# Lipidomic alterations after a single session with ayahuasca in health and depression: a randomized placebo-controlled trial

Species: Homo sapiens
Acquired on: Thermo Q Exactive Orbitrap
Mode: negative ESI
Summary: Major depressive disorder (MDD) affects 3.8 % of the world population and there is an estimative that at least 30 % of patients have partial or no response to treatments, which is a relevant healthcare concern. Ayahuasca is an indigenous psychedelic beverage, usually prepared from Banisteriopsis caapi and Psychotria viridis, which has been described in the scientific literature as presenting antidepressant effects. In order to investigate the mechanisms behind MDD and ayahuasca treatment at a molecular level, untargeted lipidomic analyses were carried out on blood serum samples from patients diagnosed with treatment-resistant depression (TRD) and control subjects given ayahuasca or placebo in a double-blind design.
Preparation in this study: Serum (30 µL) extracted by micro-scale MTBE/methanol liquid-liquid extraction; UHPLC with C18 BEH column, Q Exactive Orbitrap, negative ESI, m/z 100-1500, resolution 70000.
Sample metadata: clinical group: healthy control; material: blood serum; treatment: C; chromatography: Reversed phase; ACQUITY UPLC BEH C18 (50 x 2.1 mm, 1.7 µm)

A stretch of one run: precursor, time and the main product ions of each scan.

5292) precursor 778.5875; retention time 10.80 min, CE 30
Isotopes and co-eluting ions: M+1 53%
dominant [60-100%] at m/z 61.988.
major [25-60%] at m/z 59.014.
minor [5-25%] at m/z 389.254 / 716.594 / 717.591 / 718.592.
trace [0-5%] at m/z 387.276 / 388.279 / 390.256.

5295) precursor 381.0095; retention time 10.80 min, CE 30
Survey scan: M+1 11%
dominant [60-100%] at m/z 217.003.
minor [5-25%] at m/z 59.014 / 61.988 / 174.992 / 218.006 / 283.264.

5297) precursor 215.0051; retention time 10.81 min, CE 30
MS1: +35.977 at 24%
dominant [60-100%] at m/z 59.014.
major [25-60%] at m/z 154.947 / 174.992.
trace [0-5%] at m/z 91.919 / 155.947.

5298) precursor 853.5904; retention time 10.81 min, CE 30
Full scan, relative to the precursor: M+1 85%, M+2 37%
dominant [60-100%] at m/z 465.253.
major [25-60%] at m/z 466.255.
minor [5-25%] at m/z 61.988 / 793.569 / 794.572.
trace [0-5%] at m/z 92.928 / 447.242 / 467.253.

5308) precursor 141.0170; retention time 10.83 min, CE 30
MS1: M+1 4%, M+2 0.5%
dominant [60-100%] at m/z 59.014.

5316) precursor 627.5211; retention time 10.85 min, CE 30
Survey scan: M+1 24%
dominant [60-100%] at m/z 59.014.
minor [5-25%] at m/z 61.988 / 217.003 / 282.996 / 299.028 / 537.293.
trace [0-5%] at m/z 300.028 / 538.293.

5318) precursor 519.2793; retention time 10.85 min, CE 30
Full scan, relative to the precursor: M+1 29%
dominant [60-100%] at m/z 112.986.
major [25-60%] at m/z 68.996.
minor [5-25%] at m/z 59.014 / 61.988.

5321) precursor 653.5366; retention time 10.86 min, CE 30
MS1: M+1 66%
dominant [60-100%] at m/z 59.014.
minor [5-25%] at m/z 61.988.

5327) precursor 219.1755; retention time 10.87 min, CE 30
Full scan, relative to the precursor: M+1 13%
dominant [60-100%] at m/z 59.014 / 219.175.
major [25-60%] at m/z 61.988 / 174.992.
minor [5-25%] at m/z 60.017 / 175.996 / 178.985 / 217.003.

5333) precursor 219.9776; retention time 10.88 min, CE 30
dominant [60-100%] at m/z 59.014 / 61.988.
minor [5-25%] at m/z 60.017 / 61.018 / 174.992 / 175.996 / 178.985 / 218.007.
trace [0-5%] at m/z 176.987 / 176.997.

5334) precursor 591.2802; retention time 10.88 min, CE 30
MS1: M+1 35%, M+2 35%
dominant [60-100%] at m/z 112.986.
major [25-60%] at m/z 61.988 / 68.996.
minor [5-25%] at m/z 59.014 / 226.987.
trace [0-5%] at m/z 97.066 / 185.028 / 465.252 / 493.501 / 555.304.

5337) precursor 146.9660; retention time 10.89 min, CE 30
dominant [60-100%] at m/z 61.988.
trace [0-5%] at m/z 59.014.
